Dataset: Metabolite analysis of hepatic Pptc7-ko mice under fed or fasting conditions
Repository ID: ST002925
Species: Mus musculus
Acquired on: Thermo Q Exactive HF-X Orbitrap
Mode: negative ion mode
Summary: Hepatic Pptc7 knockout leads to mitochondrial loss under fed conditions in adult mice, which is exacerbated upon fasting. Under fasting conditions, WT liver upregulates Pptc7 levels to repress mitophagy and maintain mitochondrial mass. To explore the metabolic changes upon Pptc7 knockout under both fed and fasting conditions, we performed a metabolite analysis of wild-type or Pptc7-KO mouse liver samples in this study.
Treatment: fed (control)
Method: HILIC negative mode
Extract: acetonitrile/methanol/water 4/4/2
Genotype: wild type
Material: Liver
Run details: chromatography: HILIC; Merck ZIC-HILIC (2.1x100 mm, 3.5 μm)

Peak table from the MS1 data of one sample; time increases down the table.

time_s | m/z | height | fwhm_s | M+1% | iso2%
59 | 396.876 | 1.2e6 | 47 | - | -
59 | 213.043 | 1.0e6 | 3 | - | -
59 | 297.472 | 8.4e5 | 4 | - | -
59 | 174.961 | 7.3e5 | 47 | - | -
59 | 142.957 | 9.5e5 | 7 | - | -
60 | 283.119 | 2.7e6 | 5 | 16 | -
60 | 471.311 | 3.0e6 | 7 | 30 | -
60 | 217.017 | 2.1e6 | 5 | - | -
60 | 455.137 | 6.1e5 | 6 | - | -
61 | 205.035 | 2.7e6 | 18 | 10 | -
61 | 143.070 | 9.7e5 | 36 | - | -
61 | 474.330 | 9.5e5 | 17 | - | -
61 | 356.153 | 7.8e5 | 9 | - | -
61 | 173.117 | 6.6e5 | 42 | - | -
61 | 517.316 | 6.4e5 | 10 | - | -
62 | 177.040 | 5.1e6 | 4 | 6 | -
62 | 135.044 | 4.7e6 | 13 | 10 | -
62 | 232.961 | 2.8e6 | 5 | - | -
62 | 243.102 | 2.0e6 | 11 | 16 | -
62 | 137.035 | 1.9e6 | 5 | - | -
62 | 87.008 | 1.8e6 | 14 | - | -
62 | 489.322 | 1.7e6 | 10 | - | -
62 | 228.160 | 1.6e6 | 11 | - | -
62 | 236.132 | 1.6e6 | 5 | - | -
62 | 114.019 | 1.2e6 | 5 | - | -
62 | 485.290 | 8.6e5 | 9 | - | -
62 | 289.980 | 6.5e5 | 5 | - | -
63 | 149.060 | 4.1e6 | 11 | 10 | -
63 | 305.957 | 6.5e5 | 4 | - | -
63 | 244.028 | 2.6e6 | 5 | - | -
64 | 376.125 | 7.7e5 | 8 | - | -
64 | 233.012 | 7.0e5 | 4 | - | -
64 | 510.253 | 3.2e6 | 9 | 27 | -
64 | 356.103 | 1.1e6 | 5 | - | -
64 | 185.889 | 7.2e5 | 5 | - | -
64 | 296.082 | 6.1e5 | 4 | - | -
64 | 198.904 | 5.9e5 | 4 | - | -
64 | 217.878 | 5.9e5 | 5 | - | -
65 | 189.033 | 3.3e6 | 9 | 7 | -
65 | 494.258 | 2.1e6 | 10 | 34 | -
65 | 243.044 | 1.1e6 | 10 | - | -
65 | 221.874 | 7.2e5 | 5 | - | -
65 | 311.114 | 5.9e5 | 6 | - | -
65 | 313.129 | 1.2e6 | 10 | - | -
65 | 251.016 | 7.3e5 | 6 | - | -
66 | 245.015 | 1.2e6 | 8 | - | -
66 | 153.981 | 2.2e6 | 6 | - | -
66 | 747.518 | 1.9e6 | 6 | 42 | 15
66 | 288.022 | 1.7e6 | 12 | - | -
66 | 745.502 | 1.6e6 | 4 | 50 | -
66 | 487.306 | 1.5e6 | 14 | 36 | -
66 | 349.202 | 1.3e6 | 18 | - | -
66 | 407.280 | 1.1e6 | 32 | 29 | -
66 | 136.862 | 9.2e5 | 15 | - | -
66 | 773.534 | 7.2e5 | 5 | 50 | -
66 | 492.242 | 6.3e5 | 14 | - | -
66 | 140.985 | 5.9e5 | 20 | - | -
67 | 304.078 | 2.4e6 | 8 | 14 | -
67 | 204.981 | 9.5e5 | 5 | - | -
67 | 132.867 | 3.3e6 | 16 | - | -
67 | 134.864 | 2.0e6 | 15 | - | -
67 | 268.031 | 1.3e6 | 12 | - | -
67 | 95.951 | 7.6e5 | 7 | - | -
67 | 571.289 | 6.7e5 | 31 | - | -
68 | 392.905 | 1.8e6 | 38 | - | -
68 | 73.028 | 1.3e6 | 32 | - | -
68 | 186.113 | 8.4e5 | 9 | - | -
68 | 252.127 | 7.3e5 | 8 | - | -
68 | 332.884 | 1.9e6 | 37 | 22 | -
68 | 356.175 | 1.1e6 | 7 | - | -
69 | 370.868 | 4.5e6 | 35 | 25 | -
69 | 301.104 | 1.7e6 | 7 | 18 | -
69 | 277.059 | 6.7e5 | 6 | - | -
69 | 131.070 | 2.6e6 | 29 | 10 | -
69 | 308.100 | 1.8e6 | 8 | - | -
69 | 208.934 | 1.3e6 | 34 | - | -
69 | 371.171 | 1.1e6 | 18 | - | -
69 | 166.050 | 6.1e5 | 11 | - | -
70 | 248.079 | 2.8e6 | 8 | - | -
70 | 149.944 | 2.0e6 | 35 | - | -
70 | 127.896 | 1.6e6 | 34 | - | -
70 | 132.928 | 1.3e6 | 37 | - | -
70 | 145.013 | 9.7e5 | 32 | - | -
70 | 430.835 | 9.4e5 | 32 | - | -
70 | 105.954 | 7.2e5 | 28 | - | -
71 | 375.894 | 1.2e6 | 37 | - | -
71 | 456.843 | 1.1e6 | 57 | - | -
71 | 594.787 | 9.1e5 | 36 | 40 | -
71 | 242.012 | 1.4e6 | 10 | - | -
71 | 126.935 | 6.6e5 | 14 | - | -
71 | 169.928 | 6.0e5 | 7 | - | -
72 | 167.931 | 1.9e6 | 6 | - | -
72 | 218.996 | 9.9e5 | 9 | - | -
72 | 140.907 | 6.8e5 | 35 | - | -
72 | 475.853 | 6.4e5 | 34 | - | -
72 | 154.876 | 6.1e5 | 34 | - | -
73 | 125.899 | 5.3e6 | 34 | - | -
73 | 115.003 | 4.3e6 | 10 | 5 | -
73 | 71.013 | 1.2e6 | 29 | - | -
73 | 221.800 | 7.2e5 | 37 | - | -
74 | 211.021 | 1.8e6 | 15 | - | -
74 | 214.832 | 1.6e6 | 27 | - | -
74 | 212.834 | 1.4e6 | 38 | - | -
74 | 310.956 | 1.1e6 | 36 | - | -
74 | 372.865 | 8.6e5 | 33 | - | -
74 | 216.830 | 6.9e5 | 26 | - | -
74 | 374.894 | 4.8e6 | 37 | - | -
74 | 147.946 | 4.5e6 | 34 | - | -
74 | 572.805 | 1.0e6 | 33 | - | -
74 | 376.110 | 9.1e5 | 16 | - | -
75 | 130.930 | 2.8e6 | 37 | - | -
75 | 85.003 | 1.9e6 | 23 | - | -
75 | 203.868 | 1.7e6 | 16 | - | -
75 | 205.867 | 1.6e6 | 19 | - | -
75 | 313.931 | 1.4e6 | 33 | - | -
75 | 206.959 | 1.3e6 | 35 | - | -
75 | 85.028 | 1.2e6 | 14 | - | -
75 | 314.873 | 2.2e6 | 36 | - | -
75 | 215.837 | 1.4e6 | 4 | - | -
75 | 217.835 | 6.9e5 | 4 | - | -
77 | 103.956 | 1.4e6 | 35 | - | -
78 | 95.933 | 9.4e5 | 5 | - | -
78 | 183.032 | 8.7e5 | 12 | - | -
78 | 470.828 | 7.5e5 | 33 | - | -
79 | 293.945 | 1.2e6 | 35 | - | -
79 | 195.935 | 1.2e6 | 5 | - | -
79 | 111.956 | 6.7e5 | 5 | - | -
79 | 284.845 | 6.0e5 | 4 | - | -
79 | 208.856 | 2.5e6 | 7 | - | -
79 | 210.854 | 1.7e6 | 7 | - | -
79 | 199.890 | 1.1e6 | 6 | - | -
80 | 245.118 | 7.4e5 | 23 | - | -
80 | 203.997 | 6.4e5 | 6 | - | -
81 | 95.951 | 9.5e5 | 6 | - | -
82 | 392.851 | 1.5e6 | 37 | 29 | -
82 | 99.008 | 2.3e6 | 18 | - | -
82 | 194.012 | 1.6e6 | 15 | - | -
82 | 494.828 | 1.5e6 | 35 | - | -
82 | 594.272 | 1.4e6 | 29 | 36 | -
82 | 195.953 | 7.9e5 | 5 | - | -
83 | 84.950 | 3.2e6 | 4 | - | -
83 | 136.990 | 2.5e6 | 7 | - | -
83 | 79.956 | 1.5e6 | 5 | - | -
83 | 223.798 | 1.0e6 | 38 | - | -
83 | 136.862 | 8.7e5 | 15 | - | -
83 | 225.795 | 6.8e5 | 21 | - | -
84 | 296.980 | 2.0e6 | 5 | - | -
84 | 79.956 | 1.7e6 | 4 | - | -
85 | 136.990 | 2.7e6 | 6 | - | -
85 | 80.964 | 2.4e6 | 11 | - | -
85 | 294.005 | 1.4e6 | 5 | - | -
85 | 135.970 | 3.0e6 | 38 | - | -
85 | 96.959 | 1.8e6 | 13 | - | -
85 | 188.071 | 5.9e5 | 15 | - | -
87 | 227.997 | 6.5e5 | 6 | - | -
87 | 512.838 | 1.2e6 | 35 | - | -
87 | 352.857 | 9.5e5 | 35 | 28 | -
87 | 175.017 | 8.4e5 | 10 | - | -
87 | 452.817 | 8.2e5 | 34 | - | -
87 | 235.921 | 6.4e5 | 35 | - | -
88 | 447.134 | 1.1e6 | 12 | 21 | -
88 | 229.038 | 8.5e5 | 11 | - | -
88 | 374.839 | 6.6e5 | 35 | - | -
89 | 135.970 | 3.0e6 | 7 | - | -
89 | 115.039 | 2.6e6 | 20 | - | -
89 | 158.938 | 1.8e6 | 66 | - | -
89 | 75.008 | 6.8e5 | 38 | - | -
90 | 159.029 | 9.2e5 | 15 | - | -
90 | 186.973 | 9.9e5 | 6 | - | -
92 | 227.067 | 4.1e6 | 10 | 11 | -
92 | 200.989 | 3.1e6 | 6 | - | -
92 | 217.878 | 1.0e6 | 23 | - | -
92 | 580.292 | 2.2e6 | 12 | 35 | -
92 | 436.857 | 1.1e6 | 36 | - | -
92 | 337.038 | 8.9e5 | 5 | - | -
93 | 150.022 | 1.9e6 | 16 | - | -
93 | 177.033 | 7.5e5 | 10 | - | -
93 | 147.079 | 5.9e5 | 10 | - | -
94 | 198.904 | 2.1e6 | 9 | - | -
94 | 185.889 | 1.2e6 | 22 | - | -
94 | 187.887 | 7.4e5 | 16 | - | -
94 | 159.964 | 6.0e5 | 23 | - | -
95 | 221.874 | 1.6e6 | 10 | - | -
95 | 243.899 | 2.1e6 | 8 | - | -
95 | 176.923 | 2.0e6 | 9 | - | -
95 | 502.850 | 1.4e6 | 5 | - | -
95 | 223.872 | 1.1e6 | 11 | - | -
95 | 317.902 | 9.7e5 | 9 | - | -
95 | 587.828 | 9.5e5 | 4 | - | -
95 | 178.921 | 9.0e5 | 8 | - | -
95 | 159.886 | 6.7e5 | 13 | - | -
95 | 286.041 | 6.4e5 | 70 | - | -
96 | 212.908 | 4.9e6 | 6 | - | -
96 | 290.063 | 4.5e6 | 11 | 10 | -
96 | 209.948 | 4.4e6 | 5 | 9 | 14
96 | 401.898 | 4.0e6 | 5 | - | -
96 | 316.921 | 4.0e6 | 5 | - | -
96 | 248.893 | 3.8e6 | 5 | - | -
96 | 162.939 | 3.6e6 | 5 | - | -
96 | 161.913 | 3.4e6 | 5 | - | -
96 | 583.267 | 2.8e6 | 5 | 36 | 6
96 | 599.263 | 2.4e6 | 5 | 29 | -
96 | 214.906 | 2.1e6 | 5 | - | -
96 | 417.873 | 2.1e6 | 5 | - | -
96 | 597.246 | 1.9e6 | 5 | 24 | -
96 | 486.876 | 1.8e6 | 5 | - | -
96 | 250.891 | 1.8e6 | 5 | - | -
96 | 124.983 | 1.6e6 | 4 | - | -
96 | 332.895 | 1.2e6 | 5 | - | -
96 | 245.894 | 1.1e6 | 7 | - | -
96 | 571.853 | 1.0e6 | 4 | - | -
96 | 668.244 | 1.0e6 | 5 | 31 | -
96 | 684.242 | 7.3e5 | 5 | 28 | -
96 | 150.920 | 2.5e6 | 7 | - | -
96 | 152.918 | 1.1e6 | 6 | - | -
96 | 147.962 | 7.7e5 | 15 | - | -
96 | 134.894 | 7.7e5 | 8 | - | -
100 | 287.088 | 1.3e6 | 5 | - | -
100 | 213.113 | 8.7e5 | 7 | - | -
100 | 166.017 | 6.5e5 | 10 | - | -
101 | 151.006 | 3.3e6 | 11 | - | -
101 | 227.997 | 1.1e6 | 5 | - | -
101 | 213.043 | 6.4e5 | 7 | - | -
101 | 179.034 | 6.4e5 | 7 | - | -
101 | 207.050 | 7.8e5 | 8 | - | -
102 | 216.966 | 6.2e5 | 11 | - | -
102 | 175.024 | 1.8e6 | 9 | - | -
102 | 225.967 | 1.2e6 | 10 | - | -
102 | 232.961 | 9.6e5 | 6 | - | -
103 | 208.047 | 1.9e6 | 12 | - | -
103 | 239.997 | 1.1e6 | 6 | - | -
103 | 173.949 | 9.9e5 | 21 | - | -
103 | 245.118 | 8.0e5 | 9 | - | -
103 | 149.904 | 7.2e5 | 22 | - | -
103 | 240.864 | 6.1e5 | 5 | - | -
104 | 238.867 | 7.0e5 | 5 | - | -
105 | 84.950 | 4.0e6 | 27 | - | -
105 | 135.970 | 3.3e6 | 9 | - | -
105 | 407.280 | 1.3e6 | 9 | 26 | -
105 | 337.039 | 9.9e5 | 7 | - | -
107 | 172.007 | 1.3e6 | 5 | - | -
108 | 129.018 | 2.2e6 | 9 | - | -
108 | 80.964 | 1.6e6 | 9 | - | -
108 | 108.976 | 1.2e6 | 8 | - | -
109 | 79.956 | 1.5e6 | 14 | - | -
109 | 241.941 | 8.7e5 | 5 | - | -
109 | 157.962 | 1.5e6 | 6 | - | -
110 | 99.008 | 2.7e6 | 14 | - | -
110 | 72.992 | 2.3e6 | 7 | - | -
110 | 100.003 | 9.4e5 | 10 | - | -
111 | 156.835 | 1.0e6 | 6 | - | -
111 | 154.876 | 8.3e5 | 13 | - | -
111 | 515.029 | 8.2e5 | 10 | - | -
113 | 220.976 | 8.3e5 | 6 | - | -
113 | 165.978 | 6.5e5 | 13 | - | -
113 | 102.027 | 6.3e5 | 14 | - | -
113 | 133.050 | 1.0e6 | 14 | - | -
113 | 165.055 | 8.4e5 | 17 | - | -
113 | 209.045 | 7.6e5 | 25 | - | -
113 | 204.981 | 6.8e5 | 5 | - | -
113 | 159.102 | 6.5e5 | 16 | - | -
114 | 518.286 | 7.4e5 | 10 | - | -
114 | 621.401 | 7.0e5 | 8 | - | -
114 | 383.149 | 6.2e5 | 19 | - | -
115 | 84.950 | 3.8e6 | 4 | - | -
115 | 200.002 | 2.2e6 | 8 | - | -
116 | 180.033 | 3.5e6 | 14 | - | -
116 | 188.071 | 1.9e6 | 5 | - | -
116 | 91.029 | 1.2e6 | 22 | - | -
116 | 145.050 | 1.1e6 | 6 | - | -
116 | 374.245 | 6.7e5 | 28 | - | -
116 | 596.288 | 5.5e6 | 22 | 28 | -
116 | 131.070 | 4.4e6 | 22 | 7 | -
116 | 99.008 | 4.2e6 | 6 | - | -
116 | 517.284 | 3.5e6 | 13 | - | -
116 | 143.070 | 1.4e6 | 22 | - | -
116 | 500.267 | 1.2e6 | 10 | - | -
116 | 528.263 | 8.3e5 | 36 | - | -
117 | 514.074 | 7.6e5 | 12 | 33 | -
118 | 129.018 | 2.5e6 | 7 | - | -
119 | 129.055 | 3.7e6 | 8 | - | -
120 | 84.950 | 3.9e6 | 6 | - | -
120 | 207.050 | 6.9e5 | 15 | - | -
120 | 78.918 | 6.4e5 | 13 | - | -
121 | 487.306 | 2.6e6 | 6 | 31 | -
121 | 385.223 | 9.5e5 | 10 | - | -
121 | 151.060 | 2.2e6 | 14 | - | -
122 | 137.986 | 3.0e6 | 20 | - | -
122 | 80.916 | 6.6e5 | 22 | - | -
122 | 197.042 | 1.7e6 | 18 | - | -
123 | 555.272 | 2.8e6 | 11 | 27 | -
123 | 530.279 | 2.6e6 | 24 | - | -
123 | 313.129 | 9.7e5 | 19 | - | -
123 | 501.322 | 9.2e5 | 9 | - | -
123 | 887.559 | 6.5e5 | 13 | - | -
124 | 103.003 | 6.5e5 | 8 | - | -
124 | 509.288 | 6.1e5 | 9 | - | -
124 | 345.170 | 7.3e5 | 4 | - | -
125 | 349.202 | 2.4e6 | 14 | 23 | -
125 | 885.550 | 2.4e6 | 20 | 58 | -
125 | 150.001 | 1.5e6 | 14 | - | -
125 | 171.102 | 9.9e5 | 11 | - | -
125 | 408.283 | 7.8e5 | 8 | - | -
125 | 226.144 | 7.1e5 | 12 | - | -
125 | 261.134 | 7.0e5 | 6 | - | -
125 | 507.272 | 6.6e5 | 7 | - | -
125 | 159.065 | 6.5e5 | 23 | - | -
125 | 503.268 | 1.2e6 | 7 | 31 | -
126 | 157.050 | 6.7e5 | 20 | - | -
126 | 76.969 | 6.6e5 | 36 | - | -
127 | 471.311 | 3.8e6 | 7 | 33 | -
127 | 407.280 | 3.1e6 | 9 | - | -
127 | 147.065 | 6.6e5 | 19 | - | -
127 | 405.264 | 4.8e6 | 8 | 25 | -
127 | 857.517 | 6.7e5 | 16 | - | -
127 | 531.282 | 6.5e5 | 24 | - | -
128 | 128.017 | 8.0e5 | 16 | - | -
128 | 149.027 | 6.4e5 | 16 | - | -
129 | 190.071 | 7.4e5 | 23 | - | -
130 | 97.065 | 6.5e5 | 14 | - | -
130 | 232.694 | 1.2e6 | 10 | - | -
130 | 233.152 | 8.2e5 | 2 | - | -
131 | 87.008 | 2.6e6 | 20 | - | -
131 | 762.508 | 2.5e6 | 25 | 48 | -
131 | 361.202 | 1.8e6 | 11 | 26 | -
131 | 647.343 | 1.1e6 | 15 | - | -
131 | 632.771 | 7.8e5 | 20 | - | -
131 | 496.825 | 7.1e5 | 15 | - | -
131 | 284.267 | 3.2e6 | 37 | - | -
131 | 119.994 | 1.5e6 | 10 | - | -
131 | 365.233 | 1.2e6 | 34 | 28 | -
131 | 434.806 | 1.1e6 | 36 | 38 | -
131 | 619.289 | 1.1e6 | 25 | - | -
131 | 485.282 | 1.1e6 | 48 | 38 | -
131 | 227.201 | 9.4e5 | 19 | - | -
131 | 134.894 | 8.8e5 | 7 | - | -
131 | 118.926 | 6.5e5 | 20 | - | -
131 | 363.218 | 6.2e5 | 16 | - | -
131 | 236.918 | 5.9e5 | 18 | - | -
132 | 142.998 | 3.5e6 | 45 | - | -
132 | 452.817 | 2.0e6 | 26 | 32 | 25
132 | 393.265 | 7.8e5 | 8 | - | -
132 | 171.138 | 6.0e5 | 31 | - | -
132 | 352.857 | 3.3e6 | 13 | 25 | 18
132 | 494.828 | 3.0e6 | 34 | - | -
132 | 274.880 | 2.7e6 | 17 | - | -
132 | 117.928 | 2.6e6 | 30 | - | -
132 | 101.060 | 1.5e6 | 18 | - | -
132 | 281.089 | 1.0e6 | 6 | - | -
132 | 764.521 | 9.5e5 | 34 | - | -
132 | 663.338 | 7.6e5 | 7 | - | -
132 | 194.905 | 6.7e5 | 12 | - | -
132 | 202.108 | 6.1e5 | 14 | - | -
133 | 173.008 | 3.1e6 | 47 | - | -
133 | 275.930 | 2.1e6 | 8 | - | -
133 | 295.887 | 1.4e6 | 13 | - | -
133 | 379.212 | 1.3e6 | 18 | - | -
133 | 483.011 | 1.2e6 | 7 | - | -
133 | 574.804 | 8.4e5 | 21 | - | -
133 | 130.086 | 8.2e5 | 18 | - | -
133 | 514.836 | 7.2e5 | 26 | - | -
133 | 512.784 | 7.0e5 | 19 | - | -
133 | 119.975 | 3.4e6 | 45 | - | -
133 | 430.835 | 3.4e6 | 9 | 32 | 22
133 | 572.805 | 3.1e6 | 22 | - | -
133 | 351.220 | 2.9e6 | 9 | - | -
133 | 222.026 | 2.8e6 | 15 | 11 | 11
133 | 227.022 | 2.6e6 | 9 | - | -
133 | 85.003 | 2.4e6 | 38 | - | -
133 | 112.987 | 2.2e6 | 41 | - | -
133 | 313.897 | 1.7e6 | 12 | - | -
133 | 766.539 | 1.6e6 | 25 | 50 | -
133 | 91.029 | 1.3e6 | 15 | - | -
133 | 398.131 | 1.2e6 | 23 | - | -
133 | 738.507 | 1.2e6 | 15 | 37 | -
133 | 139.006 | 1.1e6 | 10 | - | -
133 | 463.999 | 1.1e6 | 8 | - | -
133 | 508.813 | 1.0e6 | 9 | 35 | -
133 | 541.978 | 9.7e5 | 8 | - | -
133 | 522.329 | 8.5e5 | 21 | - | -
133 | 196.902 | 8.5e5 | 14 | - | -
133 | 85.028 | 8.1e5 | 14 | - | -
133 | 513.838 | 7.9e5 | 34 | - | -
133 | 93.045 | 7.6e5 | 15 | - | -
133 | 471.827 | 7.5e5 | 10 | - | -
133 | 273.010 | 7.5e5 | 6 | - | -
133 | 429.197 | 7.2e5 | 8 | - | -
133 | 448.846 | 6.6e5 | 12 | - | -
133 | 128.071 | 6.3e5 | 12 | - | -
133 | 129.091 | 6.3e5 | 24 | - | -
133 | 127.014 | 6.3e5 | 17 | - | -
133 | 472.824 | 6.0e5 | 9 | - | -
134 | 129.018 | 3.1e6 | 17 | - | -
134 | 294.942 | 2.6e6 | 15 | - | -
134 | 111.008 | 2.1e6 | 45 | - | -
134 | 104.016 | 1.7e6 | 9 | - | -
134 | 196.064 | 1.7e6 | 18 | - | -
134 | 379.252 | 1.4e6 | 21 | - | -
134 | 204.066 | 1.3e6 | 10 | - | -
134 | 201.113 | 1.0e6 | 9 | - | -
